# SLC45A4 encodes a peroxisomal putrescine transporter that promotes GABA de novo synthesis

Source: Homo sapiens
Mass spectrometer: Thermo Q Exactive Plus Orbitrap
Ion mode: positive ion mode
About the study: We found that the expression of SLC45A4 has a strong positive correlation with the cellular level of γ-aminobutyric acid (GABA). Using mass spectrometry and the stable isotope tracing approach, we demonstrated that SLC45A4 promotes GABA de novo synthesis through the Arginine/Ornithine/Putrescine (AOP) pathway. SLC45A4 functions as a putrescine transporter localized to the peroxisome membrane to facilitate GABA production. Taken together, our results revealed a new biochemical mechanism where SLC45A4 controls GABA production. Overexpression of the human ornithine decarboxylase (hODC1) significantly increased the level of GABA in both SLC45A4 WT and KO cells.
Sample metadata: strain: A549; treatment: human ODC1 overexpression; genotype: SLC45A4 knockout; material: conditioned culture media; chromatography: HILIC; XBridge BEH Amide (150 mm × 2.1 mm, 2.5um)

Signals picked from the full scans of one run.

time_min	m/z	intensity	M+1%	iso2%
1.96	198.185	6.0e4	-	-
1.96	198.149	5.4e4	-	-
1.96	267.172	5.0e4	-	-
1.96	175.108	4.7e4	-	-
1.96	219.134	2.8e5	-	-
1.96	204.052	2.3e5	-	-
1.96	148.097	1.4e5	-	-
1.96	290.269	1.2e5	-	-
1.96	325.197	1.0e5	-	-
1.96	207.018	1.0e5	-	-
1.96	192.123	8.9e4	-	-
1.96	369.223	8.0e4	-	-
1.96	246.243	7.4e4	-	-
1.96	289.293	6.3e4	-	-
1.96	179.128	5.9e4	-	-
1.96	172.097	5.9e4	-	-
1.96	82.053	5.7e4	-	-
1.96	350.326	5.5e4	-	-
1.96	179.118	5.4e4	-	-
1.96	272.295	5.1e4	-	-
1.96	276.003	4.9e4	-	-
1.96	284.185	4.8e4	-	-
1.96	209.013	4.6e4	-	-
1.97	160.062	1.4e5	-	-
1.97	294.206	1.0e5	-	-
1.97	194.997	9.0e4	-	-
1.97	355.233	7.9e4	-	-
1.97	138.030	7.3e4	-	-
1.97	282.191	6.9e4	-	-
1.97	235.154	6.0e4	-	-
1.97	115.076	5.0e4	-	-
1.97	195.114	1.1e5	-	-
1.97	209.128	4.9e4	-	-
1.97	289.162	4.9e4	-	-
1.97	245.136	4.7e4	-	-
1.98	226.033	1.3e5	-	-
1.98	219.174	1.1e5	-	-
1.98	267.180	1.0e5	-	-
1.98	223.154	9.3e4	-	-
1.98	200.237	8.6e4	-	-
1.98	235.118	7.5e4	-	-
1.98	209.138	7.1e4	-	-
1.98	372.259	6.8e4	-	-
1.98	214.984	6.0e4	-	-
1.98	267.195	5.8e4	-	-
1.98	168.138	4.8e4	-	-
1.98	186.185	4.4e4	-	-
1.99	307.186	2.2e5	-	-
1.99	193.002	2.1e5	-	-
1.99	152.107	2.0e5	-	-
1.99	349.122	1.9e5	-	-
1.99	351.212	1.9e5	-	-
1.99	200.201	1.6e5	-	-
1.99	460.312	1.5e5	-	-
1.99	158.190	1.5e5	-	-
1.99	402.233	1.5e5	-	-
1.99	697.454	1.5e5	65	-
1.99	504.338	1.5e5	-	-
1.99	675.440	1.3e5	57	-
1.99	226.129	1.3e5	-	-
1.99	548.364	1.3e5	-	-
1.99	741.479	1.3e5	77	-
1.99	237.196	1.3e5	-	-
1.99	592.390	1.3e5	-	-
1.99	155.118	1.1e5	-	-
1.99	636.416	1.1e5	-	-
1.99	785.504	1.0e5	-	-
1.99	399.748	1.0e5	-	-
1.99	763.993	1.0e5	-	-
1.99	395.239	1.0e5	-	-
1.99	680.443	9.8e4	-	-
1.99	561.332	9.1e4	-	-
1.99	481.317	9.0e4	-	-
1.99	653.425	8.6e4	78	-
1.99	124.076	8.3e4	-	-
1.99	178.986	8.1e4	-	-
1.99	423.275	7.9e4	-	-
1.99	144.175	7.9e4	-	-
1.99	326.196	7.8e4	-	-
1.99	299.149	7.8e4	-	-
1.99	494.324	7.6e4	-	-
1.99	241.204	7.5e4	-	-
1.99	631.413	7.1e4	-	-
1.99	258.279	7.0e4	-	-
1.99	167.118	6.6e4	-	-
1.99	282.206	6.3e4	-	-
1.99	204.049	6.0e4	-	-
1.99	244.227	5.8e4	-	-
1.99	182.190	5.7e4	-	-
1.99	182.139	5.3e4	-	-
1.99	139.087	5.3e4	-	-
1.99	172.170	4.9e4	-	-
1.99	236.164	4.8e4	-	-
1.99	211.181	4.7e4	-	-
1.99	253.191	4.7e4	-	-
1.99	88.040	4.5e4	-	-
1.99	230.248	3.0e5	-	-
1.99	335.106	2.8e5	-	-
1.99	472.275	2.5e5	-	-
1.99	314.181	2.4e5	-	-
